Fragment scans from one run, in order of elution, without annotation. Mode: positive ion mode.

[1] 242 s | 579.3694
-----
102.0663 31;
125.0976 30;
143.1068 22;
184.0698 23;
195.1511 21;
205.1241 30;
213.1216 24;
214.1202 21;
219.1326 24;
253.1785 23;
279.1209 24;
283.1743 22;
337.1587 21;
379.2138 25;
379.2824 22;
381.1964 21;
388.6668 21;
437.2525 22;
463.2193 30;
463.2694 47;
465.2412 29;
521.3007 24;
522.3285 21;
549.3052 24;
559.3678 23;
560.2946 21;
561.3365 23;
562.3732 25;
563.3403 27;
564.3277 20;
576.2809 48;
576.3192 69;
576.3707 41;
577.2344 51;
577.3341 389;
579.3632 999
-----

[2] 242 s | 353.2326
-----
93.0689 35;
95.0825 38;
135.0181 46;
137.0748 42;
137.0959 31;
142.0748 36;
147.0999 36;
151.1104 42;
152.0654 33;
158.1051 42;
167.1095 45;
174.0674 31;
181.0825 35;
182.0845 36;
183.0605 38;
184.0713 40;
196.0953 35;
207.1323 41;
215.1331 32;
219.1178 41;
221.0931 38;
235.0948 36;
249.1481 33;
255.0990 42;
264.1519 44;
265.1281 33;
267.1483 45;
267.1656 42;
315.1943 67;
325.0989 32;
334.2071 59;
335.2203 52;
351.1812 99;
351.2099 137;
351.2492 50;
353.2282 999
-----

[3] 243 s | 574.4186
-----
99.0478 396;
125.0961 475;
135.0775 356;
143.1074 999;
163.1156 386;
183.1183 356;
209.1247 406;
245.1306 386;
257.1521 396;
267.1523 356;
287.1527 554;
293.1605 336;
294.1943 366;
305.1956 455;
307.0967 524;
308.1348 356;
327.2015 346;
353.1982 396;
374.1951 336;
379.1816 346;
380.1455 327;
381.1371 327;
418.2406 366;
419.2549 327;
481.2763 346;
491.1669 327;
495.2549 356;
519.2991 752;
523.3681 396;
537.3408 564;
539.3580 712;
541.3555 514;
555.3505 435;
557.3937 425;
571.2809 851;
572.3153 406
-----

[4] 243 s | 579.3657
-----
179.1439 25;
203.1434 20;
221.1126 23;
234.1164 26;
246.1457 22;
255.0511 21;
267.1642 29;
299.1116 24;
309.6714 23;
315.1454 21;
349.1853 22;
351.1887 22;
365.1878 21;
379.2080 24;
393.1872 20;
438.2346 28;
439.2580 24;
447.1668 21;
449.2399 21;
461.2221 33;
463.2632 34;
481.2788 23;
507.3215 21;
523.3216 28;
529.3697 23;
541.3657 26;
543.2506 24;
543.3309 24;
559.2758 21;
559.3163 33;
559.3651 27;
560.3252 24;
576.3124 72;
576.3672 38;
577.3341 337;
579.3629 999
-----

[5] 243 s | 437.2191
-----
95.0521 31;
99.0442 41;
133.1018 27;
145.0478 30;
151.1213 26;
153.0905 35;
153.1284 31;
156.0088 57;
156.0611 29;
186.0683 27;
193.1205 49;
203.1432 50;
210.1221 29;
221.1181 29;
229.1449 32;
239.1420 32;
249.1669 41;
275.1658 36;
291.1948 44;
294.1399 73;
300.1561 34;
321.1708 64;
338.1312 27;
349.1927 30;
369.6684 27;
385.2005 28;
417.2307 60;
417.2581 105;
418.2691 110;
419.2109 35;
419.2391 30;
423.1255 29;
434.2542 48;
435.2400 630;
435.2707 999;
437.2148 323
-----

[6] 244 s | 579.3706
-----
135.0882 70;
143.1025 56;
150.0590 55;
207.0568 79;
209.1139 46;
211.1331 51;
215.1392 56;
217.1439 55;
231.1108 47;
237.1172 59;
327.1928 46;
335.1790 82;
365.1503 46;
382.2466 49;
385.1903 53;
393.2301 64;
401.2296 47;
419.2378 47;
421.1766 70;
421.2490 62;
437.2423 57;
459.2682 85;
461.2578 57;
463.2497 55;
505.3116 49;
505.3460 49;
511.2696 56;
521.2963 122;
541.3594 63;
542.2823 50;
542.3288 62;
559.3240 51;
561.3420 153;
576.3311 150;
576.3693 105;
577.3333 999
-----

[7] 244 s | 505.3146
-----
85.0300 188;
99.0458 234;
125.1110 223;
130.0809 183;
147.0345 234;
153.0492 194;
181.0193 188;
181.1211 280;
185.1383 183;
196.1208 206;
205.1243 228;
208.1441 211;
242.0439 206;
245.1533 274;
255.0827 177;
263.0875 251;
266.1616 177;
293.2116 188;
318.2025 194;
321.1603 228;
331.6707 200;
333.1674 177;
347.1395 177;
349.2096 194;
351.3051 240;
407.2161 183;
411.2391 177;
421.2286 194;
463.3058 200;
469.3207 183;
471.2710 228;
489.2586 251;
489.2913 188;
489.3288 188;
502.2676 399;
503.2908 999
-----

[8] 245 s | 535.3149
-----
135.0799 70;
143.1084 78;
163.1165 86;
209.1146 96;
221.1162 170;
227.1287 109;
249.1124 111;
267.1523 76;
274.1340 82;
289.1743 78;
314.1234 90;
345.2279 101;
351.2140 109;
375.1751 72;
376.2210 78;
379.1665 72;
383.2525 78;
387.1792 82;
391.1600 96;
393.1875 74;
419.2151 166;
420.2950 76;
477.2451 113;
477.2822 142;
490.2918 109;
491.3033 78;
501.3188 74;
503.2988 82;
503.3529 72;
515.2554 121;
517.2839 121;
517.3309 111;
519.2980 178;
532.3267 70;
533.2669 367;
533.3068 999
-----

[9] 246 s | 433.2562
-----
123.0815 66;
125.0976 104;
143.1075 56;
153.0883 91;
171.1041 72;
189.1124 66;
195.1541 57;
204.0847 50;
222.0917 44;
225.1117 50;
227.1214 122;
228.1230 48;
228.1578 43;
235.0994 51;
245.1371 207;
246.1416 140;
252.1189 43;
261.2025 48;
277.1447 57;
279.1606 57;
295.2730 48;
335.1801 70;
395.2366 56;
396.2477 65;
397.2206 56;
397.2465 58;
399.2100 72;
413.2179 126;
413.2906 51;
414.2454 48;
415.2363 122;
417.2262 61;
417.2643 76;
431.2108 208;
431.2404 282;
433.2515 999
-----

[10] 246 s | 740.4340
-----
125.0979 90;
135.1157 102;
143.1020 150;
145.0963 157;
161.0455 90;
165.0928 99;
181.0802 99;
184.0713 999;
185.0686 150;
198.1234 138;
203.1430 125;
208.0774 122;
221.1572 99;
242.1301 93;
267.0997 147;
283.1276 102;
310.1288 93;
355.1226 144;
358.1397 90;
367.1207 173;
382.1059 102;
419.2142 99;
437.2129 106;
455.2026 192;
456.1101 147;
471.1901 102;
531.7277 102;
604.3275 93;
616.6003 118;
707.4287 118;
719.4003 112;
737.3716 96;
737.4174 147;
738.4649 147;
738.7874 106;
740.4329 541
-----

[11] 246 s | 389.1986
-----
81.0677 62;
89.0594 59;
99.0456 64;
140.1286 74;
145.0642 67;
149.0205 79;
149.1341 92;
159.1184 101;
167.1038 69;
175.0717 94;
187.1065 72;
192.1369 79;
203.1288 74;
211.0937 74;
215.1332 67;
218.1388 84;
227.1322 62;
229.1477 69;
233.7390 87;
235.1755 84;
255.1908 67;
273.1671 74;
289.1323 116;
295.2310 79;
302.1255 84;
312.1602 79;
321.1314 67;
334.2387 67;
341.1142 77;
342.1690 69;
372.2780 82;
373.2290 131;
387.1275 84;
387.1888 114;
387.2339 232;
389.1953 999
-----

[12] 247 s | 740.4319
-----
86.0984 102;
127.0762 105;
133.0999 96;
163.1112 96;
166.0963 90;
183.0962 93;
184.0730 999;
185.0808 132;
213.1717 96;
231.0843 96;
235.0405 102;
282.1631 105;
305.1918 102;
329.1543 105;
376.1826 90;
395.2655 105;
407.2431 108;
427.1858 105;
431.1998 93;
432.7232 102;
433.2552 93;
436.2199 93;
449.2486 129;
455.2269 165;
456.2214 129;
471.1843 246;
472.1891 129;
583.3132 117;
586.3962 99;
703.3993 96;
722.4166 132;
737.4000 156;
737.4592 159;
738.3641 144;
738.4247 204;
740.4294 474
-----

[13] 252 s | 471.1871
-----
101.0612 107;
121.1024 84;
123.0815 84;
125.0946 107;
159.0750 90;
163.1097 77;
167.1101 86;
171.0972 75;
181.1214 96;
185.1228 73;
227.0592 230;
227.1230 130;
227.1663 107;
231.1282 130;
245.0675 167;
246.0679 75;
256.2267 84;
263.0758 123;
275.2075 94;
279.1260 82;
281.1405 79;
299.1510 88;
301.0942 259;
319.1072 132;
407.2528 81;
433.2578 92;
436.2732 88;
453.2473 125;
454.2274 113;
455.2303 79;
468.2318 102;
468.2642 115;
469.2115 128;
469.2409 234;
469.3279 81;
471.1927 999
-----

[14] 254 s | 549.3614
-----
95.0832 20;
99.0471 39;
121.0993 24;
123.1136 20;
145.0642 26;
165.0480 24;
176.0842 28;
177.1306 24;
184.0712 32;
189.1465 23;
206.0898 22;
209.1136 22;
231.1463 19;
290.1396 20;
293.1841 22;
300.2966 25;
309.2188 19;
318.1971 21;
335.1773 46;
349.1976 33;
363.1383 19;
373.1754 19;
392.2235 20;
393.2197 25;
481.2547 20;
511.2898 25;
515.3010 23;
530.2832 23;
531.2936 29;
532.2906 22;
533.2712 22;
533.3086 37;
534.2890 26;
547.2908 140;
547.3574 177;
549.3617 999
-----

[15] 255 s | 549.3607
-----
109.0664 20;
123.0796 15;
125.0992 28;
131.0874 14;
133.0932 16;
139.0687 27;
164.1170 15;
165.0926 26;
169.0676 16;
173.1356 17;
184.0699 26;
185.0925 24;
189.1263 23;
193.1218 15;
193.1681 14;
224.1414 15;
227.1279 30;
257.1081 22;
335.1846 26;
336.1846 22;
363.2225 15;
403.2053 16;
411.1559 17;
431.2082 15;
433.2217 37;
435.2268 33;
493.3126 19;
499.3098 15;
512.3244 17;
529.2639 15;
533.3004 39;
535.1405 17;
546.3237 22;
547.2862 126;
547.3568 125;
549.3586 999
-----

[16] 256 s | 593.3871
-----
105.0727 40;
119.0867 29;
121.0656 37;
125.0977 62;
167.0688 35;
181.0878 43;
227.1691 55;
243.1074 30;
265.1829 33;
268.1569 32;
293.1541 34;
305.1701 39;
309.1453 29;
333.1785 29;
335.1420 39;
335.1853 52;
351.2169 36;
377.1947 57;
377.2712 29;
378.1949 32;
381.2347 52;
397.1868 30;
401.2320 31;
420.2524 34;
473.2454 32;
479.2741 32;
521.3140 35;
535.2889 33;
573.8082 34;
577.2918 31;
582.8459 36;
590.2929 40;
590.3911 79;
591.3143 287;
591.3488 172;
593.3832 999
-----

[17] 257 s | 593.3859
-----
93.0661 17;
147.0815 22;
167.0664 20;
227.1245 35;
231.1183 20;
245.1390 18;
265.1425 28;
267.1495 22;
293.1738 22;
308.1874 30;
321.2017 36;
325.1652 17;
333.1667 22;
349.2058 26;
353.2009 21;
361.1217 18;
363.2235 57;
367.2446 18;
377.1934 20;
387.1938 24;
401.2143 26;
430.2028 19;
431.2218 40;
533.2502 24;
539.2873 19;
555.2940 24;
574.2760 22;
575.3583 29;
576.3314 27;
577.3539 32;
590.2971 38;
590.3448 45;
590.3886 47;
591.2666 94;
591.3218 208;
593.3858 999
-----

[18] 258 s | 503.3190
-----
86.0962 55;
99.0441 52;
119.0862 33;
121.1002 54;
137.0961 55;
143.1022 33;
148.1195 34;
155.0366 36;
189.1171 83;
195.1020 34;
209.1559 36;
219.1417 36;
223.1433 58;
231.1222 48;
253.1725 33;
278.2101 41;
301.1420 47;
309.1783 54;
326.1723 34;
359.2182 41;
370.2050 40;
373.2151 48;
386.1359 44;
387.1714 40;
415.2377 50;
429.2809 54;
452.2320 34;
465.2726 54;
471.2605 54;
483.3502 61;
487.2570 42;
487.3315 46;
500.3028 61;
501.2501 68;
501.2851 85;
503.3163 999
-----

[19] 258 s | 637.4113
-----
155.1072 44;
167.0687 40;
169.0718 37;
183.0283 35;
189.1227 35;
201.1137 38;
235.1306 43;
241.1604 42;
251.1573 38;
262.1263 40;
269.2815 44;
293.1407 62;
298.0951 44;
301.0730 43;
317.0529 36;
323.1866 58;
333.2029 45;
337.1649 35;
337.1935 52;
350.1984 39;
368.2495 55;
393.1946 49;
421.2324 51;
435.2352 54;
440.1918 37;
451.2701 41;
476.7917 37;
521.2761 36;
577.3297 38;
581.2814 42;
599.3591 36;
605.3547 84;
634.3652 92;
635.2991 107;
635.3743 322;
637.4111 999
-----

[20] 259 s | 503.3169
-----
109.1052 23;
135.1125 28;
143.1077 52;
152.0750 31;
155.1104 26;
189.1149 25;
196.1244 27;
209.1288 23;
215.1130 22;
216.1646 28;
225.1087 24;
227.1296 23;
231.1232 23;
245.0659 31;
274.1687 26;
279.1913 26;
283.1503 23;
285.2194 23;
309.1416 27;
317.1629 31;
327.2236 22;
331.1929 23;
351.2049 27;
353.2071 28;
433.2572 26;
468.2630 40;
482.2868 23;
483.3697 27;
484.2784 23;
485.2767 58;
487.3090 29;
500.2653 42;
501.1949 23;
501.2308 31;
501.2825 78;
503.3189 999
-----

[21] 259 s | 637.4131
-----
123.0815 64;
151.1102 33;
155.0829 50;
161.0905 33;
165.1213 35;
184.0723 35;
209.1158 38;
227.0682 32;
228.1813 32;
246.1340 42;
263.1584 43;
264.1263 33;
285.0177 33;
310.1530 35;
321.2027 41;
331.1867 42;
341.1554 33;
351.2156 102;
365.1954 43;
379.1612 40;
388.2020 35;
399.2905 35;
409.2133 52;
433.2218 35;
437.2242 38;
445.2413 32;
448.1869 39;
507.2368 32;
548.2755 33;
562.3003 32;
589.7130 32;
634.3013 36;
634.3709 78;
635.2858 71;
635.3743 321;
637.4114 999
-----

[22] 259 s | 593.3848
-----
109.0644 36;
121.0920 35;
125.0947 86;
153.0910 32;
161.1011 36;
165.0894 38;
165.1287 49;
175.0961 32;
193.1217 51;
229.1027 44;
230.1074 35;
249.1385 30;
251.1345 30;
269.1505 30;
308.1610 33;
321.1653 38;
326.1515 29;
351.1335 29;
371.1949 31;
379.2055 116;
395.2414 31;
401.2234 39;
403.2065 38;
430.2084 29;
437.2523 39;
449.2375 31;
475.2720 32;
537.3013 34;
557.3090 83;
573.3357 49;
577.2542 31;
577.3131 30;
590.3452 52;
590.4184 39;
591.3215 378;
593.3845 999
-----

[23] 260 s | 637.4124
-----
121.0850 38;
121.1042 32;
127.0796 36;
128.1136 30;
165.0496 28;
179.1051 29;
189.0596 27;
220.0859 32;
267.0858 28;
269.1305 27;
273.0969 30;
322.2049 35;
335.1758 28;
345.1416 27;
349.1986 28;
351.2118 96;
353.2203 31;
367.2024 44;
378.2390 36;
393.2320 32;
411.2389 32;
475.2627 27;
492.2119 28;
493.3133 33;
552.3015 31;
581.3372 28;
603.3549 35;
617.4059 29;
620.3677 28;
623.4130 28;
634.2740 55;
634.3387 81;
634.3915 56;
635.3318 96;
635.3752 313;
637.4123 999
-----

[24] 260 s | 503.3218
-----
89.0583 32;
111.0791 26;
125.0936 28;
127.1087 25;
155.0997 22;
181.1239 33;
191.1033 30;
205.1239 27;
245.1353 39;
253.1423 30;
283.1160 29;
283.1570 24;
285.1082 27;
291.1955 28;
291.2162 32;
299.1506 31;
299.2085 24;
317.1528 38;
325.1277 24;
359.2536 28;
363.1407 27;
401.1821 23;
421.2650 28;
447.2650 31;
465.2456 28;
466.2589 23;
469.2497 25;
470.2513 27;
483.3458 28;
485.3017 31;
487.2849 40;
494.5825 27;
500.2725 24;
501.2793 100;
501.3619 30;
503.3161 999
-----

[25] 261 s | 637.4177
-----
152.1200 44;
200.1345 39;
207.0978 50;
209.1233 48;
231.0786 39;
251.1239 61;
261.1587 49;
265.1546 54;
304.2080 37;
329.1716 37;
335.2185 45;
351.2145 43;
365.1937 54;
380.2617 39;
395.2300 45;
397.2225 46;
400.2804 44;
409.2190 58;
428.2088 54;
463.2927 40;
541.7391 43;
575.2820 71;
587.3314 45;
598.3075 37;
603.4044 41;
605.2866 43;
616.3483 41;
617.3735 41;
618.3447 45;
619.1113 37;
620.3828 90;
631.4665 40;
634.3676 152;
635.3221 179;
635.3792 524;
637.4103 999
-----

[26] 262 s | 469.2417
-----
80.0231 81;
85.0298 84;
116.0608 87;
133.0758 78;
135.1134 127;
150.1030 90;
165.1302 165;
171.1148 84;
185.1208 87;
190.1075 98;
194.1395 87;
199.0632 110;
203.1180 84;
205.0822 87;
207.1339 101;
208.0917 110;
221.1022 87;
227.1267 159;
239.0868 81;
264.1448 81;
265.1480 101;
267.1018 95;
267.1516 141;
281.1266 110;
339.1232 95;
353.2025 153;
433.2991 84;
450.2554 98;
455.2395 92;
466.2435 130;
466.2818 179;
466.3219 92;
467.2167 150;
467.2610 219;
467.2946 254;
469.2444 999
-----

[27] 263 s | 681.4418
-----
167.0736 72;
170.1020 54;
184.0687 66;
185.1360 71;
209.1454 52;
211.1021 74;
223.1217 54;
229.1479 59;
261.1431 56;
272.1229 51;
321.1667 56;
326.1142 56;
335.1851 72;
351.2129 66;
371.1803 84;
380.2048 66;
433.1825 74;
439.2609 52;
455.1425 52;
498.3029 67;
521.2832 75;
563.3205 57;
582.1010 54;
585.7001 61;
608.3727 56;
638.1591 59;
659.3683 67;
661.4120 72;
665.8146 57;
678.3065 103;
678.3909 84;
678.4693 66;
679.2851 93;
679.3668 244;
679.4119 230;
681.4373 999
-----

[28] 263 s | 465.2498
-----
97.0640 76;
112.0745 59;
121.0643 86;
131.0847 63;
139.1124 72;
161.1305 72;
183.0947 111;
191.0658 66;
191.1427 76;
193.1211 90;
197.1037 63;
211.0293 65;
217.1234 84;
218.1484 61;
228.1538 76;
249.1034 86;
250.1794 76;
251.1149 57;
279.1563 80;
307.1563 96;
313.1017 63;
333.2044 78;
361.1292 66;
361.2351 70;
362.1916 59;
395.2337 63;
429.2234 76;
431.2694 76;
446.2573 92;
450.2227 59;
458.7220 82;
462.2238 82;
462.2483 68;
462.2915 110;
463.2670 506;
465.2460 999
-----

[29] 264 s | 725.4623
-----
125.0958 81;
133.0983 80;
159.1312 76;
171.1412 70;
231.0844 67;
243.1199 59;
256.9555 65;
281.1259 67;
283.1539 81;
284.1254 104;
285.0181 81;
298.2431 68;
328.2119 72;
354.1823 63;
385.2204 55;
395.3113 80;
401.2114 96;
406.1942 65;
426.2535 74;
428.2067 59;
437.2033 59;
437.2500 78;
445.2146 63;
461.2902 61;
521.8527 80;
560.3007 81;
576.1600 55;
676.3521 61;
686.3397 61;
721.5794 70;
722.4040 130;
722.4633 104;
723.3647 113;
723.3930 115;
723.4374 124;
725.4623 999
-----

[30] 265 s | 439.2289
-----
125.0576 48;
125.1119 45;
131.0941 74;
133.1021 74;
138.0670 50;
139.1107 142;
141.0869 60;
153.0875 72;
163.0625 50;
163.0849 58;
165.0534 53;
169.1168 48;
175.1485 69;
181.1206 48;
183.1383 50;
197.1317 48;
211.1348 52;
268.1215 61;
273.0997 61;
281.1021 56;
294.1165 50;
297.1436 52;
298.1456 56;
310.1972 52;
312.1250 47;
315.2284 50;
334.1772 69;
347.2181 50;
397.2297 48;
418.2577 68;
422.2661 74;
436.2719 53;
437.2095 95;
437.2516 219;
437.2817 122;
439.2318 999
-----

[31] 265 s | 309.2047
-----
79.0552 86;
81.0724 111;
95.0792 98;
99.0804 71;
123.0846 105;
123.1203 105;
125.0887 74;
129.0905 83;
153.0924 188;
155.1014 95;
157.0876 157;
162.1377 71;
164.1104 83;
165.1303 77;
185.1322 71;
194.1164 71;
201.1293 95;
219.0540 111;
219.0906 74;
220.1022 74;
235.0812 92;
237.0251 80;
239.1225 92;
241.1051 89;
249.1762 92;
269.0794 77;
290.1347 95;
291.1968 200;
291.2181 157;
293.2066 126;
299.0817 89;
301.1401 80;
307.1652 138;
307.1915 151;
307.2535 86;
309.2032 999
-----

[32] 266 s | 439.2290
-----
127.0400 44;
136.0392 51;
137.0956 53;
139.1125 74;
141.0559 63;
155.1028 55;
159.1151 60;
163.1119 46;
169.0415 44;
169.0866 68;
177.0939 48;
185.0883 46;
193.1018 75;
209.1593 53;
246.1558 87;
251.1121 62;
253.1420 46;
260.2062 72;
265.1527 68;
282.2332 44;
294.1212 44;
295.1108 72;
312.1407 44;
323.2378 62;
359.1502 67;
382.1526 44;
401.2731 51;
403.2389 80;
407.2481 55;
421.2472 60;
422.3366 53;
423.1251 91;
428.2062 55;
436.2697 175;
437.2444 356;
439.2291 999
-----

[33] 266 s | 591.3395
-----
83.0474 221;
109.0610 281;
127.1119 281;
135.0770 227;
143.1038 239;
189.1111 365;
199.1295 341;
221.1572 263;
227.1259 377;
245.1405 748;
249.1428 257;
251.1266 221;
279.1598 347;
297.1719 245;
333.1975 239;
335.1739 353;
369.1867 353;
379.2125 257;
385.2243 335;
397.2262 257;
399.2496 353;
401.2374 275;
417.2147 227;
436.2354 263;
460.1784 227;
462.2503 245;
476.2234 227;
553.3287 245;
554.3756 227;
555.3200 269;
573.3248 311;
588.2742 245;
588.3193 239;
589.2940 754;
589.3400 999;
589.4129 311
-----

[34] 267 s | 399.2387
-----
97.0278 79;
101.0559 84;
107.0861 99;
109.1042 111;
115.0726 86;
125.0934 183;
125.1101 84;
141.0901 123;
143.1084 118;
165.0887 101;
171.1009 168;
172.1032 84;
173.0861 81;
175.1090 79;
189.1107 163;
191.1496 101;
197.1225 81;
211.1372 165;
215.0583 81;
220.1216 86;
227.1204 192;
229.1715 96;
239.1794 81;
265.0963 84;
270.0787 187;
292.2064 84;
293.2185 86;
313.0021 175;
361.2327 150;
363.2210 131;
366.9971 84;
379.2524 200;
381.2617 123;
385.2463 96;
397.2077 261;
399.2403 999
-----

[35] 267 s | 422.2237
-----
95.0845 369;
123.0812 393;
132.0758 381;
135.0863 500;
135.1172 452;
147.0743 309;
191.0571 404;
196.1147 345;
203.1441 309;
211.1161 416;
212.1174 357;
217.1242 321;
221.0805 416;
229.1394 381;
230.1703 321;
233.1123 571;
233.1814 321;
235.1172 333;
263.0422 428;
273.0532 416;
281.1407 309;
294.2007 369;
320.1994 440;
321.1674 309;
340.1220 309;
349.6808 381;
361.2374 559;
363.1266 594;
403.2118 523;
405.2294 345;
406.2642 452;
414.2425 333;
419.2749 476;
420.2418 999;
420.2802 369;
422.2180 654
-----

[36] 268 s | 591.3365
-----
97.1015 335;
109.0261 231;
119.0843 214;
125.0937 462;
135.0813 260;
139.0739 231;
143.1019 375;
147.0799 283;
151.0984 225;
153.0929 300;
171.0989 318;
189.1081 445;
193.0871 237;
203.1018 260;
228.1286 271;
250.0682 220;
289.1761 237;
290.1336 220;
307.1847 260;
349.1916 237;
351.2075 335;
387.2427 450;
395.2089 220;
403.2301 312;
414.2218 329;
477.2511 237;
529.3507 260;
539.3501 277;
556.3171 225;
573.3037 248;
573.3322 341;
574.3465 243;
575.3315 220;
588.3266 254;
589.3041 999;
589.3380 791
-----

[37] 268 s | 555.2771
-----
85.0619 137;
87.0422 118;
95.0862 150;
109.0644 112;
121.1003 121;
133.0984 209;
139.1198 115;
143.1068 158;
147.0827 134;
175.1086 150;
183.0994 102;
184.0698 161;
191.0725 88;
191.1076 110;
191.1441 94;
213.1155 118;
245.1363 131;
267.1597 147;
271.2090 107;
278.1442 91;
290.2131 126;
292.1585 91;
480.2340 121;
501.3149 91;
535.3270 174;
537.3409 102;
537.3609 115;
539.3737 134;
541.3880 131;
552.2970 190;
552.3171 238;
552.3710 112;
553.2411 187;
553.2836 158;
553.3331 308;
555.2784 999
-----

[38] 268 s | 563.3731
-----
107.0844 19;
125.0953 28;
135.0803 26;
149.1350 27;
151.0742 21;
163.0714 20;
165.0853 31;
171.0930 22;
177.0557 25;
181.1212 26;
207.1409 22;
213.1133 30;
238.1499 21;
283.1588 19;
327.1411 20;
339.1673 30;
363.2419 20;
373.2235 34;
423.2687 22;
449.2873 20;
507.3226 21;
507.3538 24;
525.2700 20;
525.3117 38;
525.3475 21;
525.3860 23;
529.3024 25;
543.3159 26;
543.3884 28;
545.2954 42;
545.3690 33;
547.2892 24;
556.2784 20;
560.3339 40;
561.3361 406;
563.3658 999
-----

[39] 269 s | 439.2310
-----
83.0849 48;
125.0582 30;
147.1061 33;
149.0949 43;
161.0569 28;
171.1093 50;
177.0026 27;
189.1342 28;
211.1101 28;
215.1191 30;
235.1336 45;
237.1608 29;
239.1153 31;
242.0922 27;
249.1570 30;
266.1048 30;
279.0885 30;
283.2202 38;
285.0227 49;
287.0720 32;
287.1212 29;
294.1140 60;
295.2225 27;
301.1550 34;
312.1261 49;
324.2070 33;
411.3752 36;
419.2332 28;
421.2173 34;
423.1241 29;
423.2725 31;
425.1985 28;
425.2470 41;
436.2710 202;
437.2506 222;
439.2294 999
-----

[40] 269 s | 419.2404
-----
97.0677 32;
109.1068 31;
125.0974 71;
133.0954 26;
144.0351 27;
150.1390 27;
171.0842 29;
171.1096 31;
189.1247 31;
193.1274 33;
212.1092 29;
213.1443 37;
220.1262 29;
227.1275 212;
229.1418 62;
233.1154 67;
245.1263 33;
246.1395 33;
250.1458 29;
267.1803 29;
281.1797 36;
289.1929 27;
309.1531 28;
321.1629 27;
335.6619 30;
338.6819 35;
339.1657 31;
361.2417 45;
363.9236 26;
386.2362 29;
399.2367 109;
405.3121 31;
417.1563 39;
417.2274 119;
417.2591 226;
419.2401 999
-----
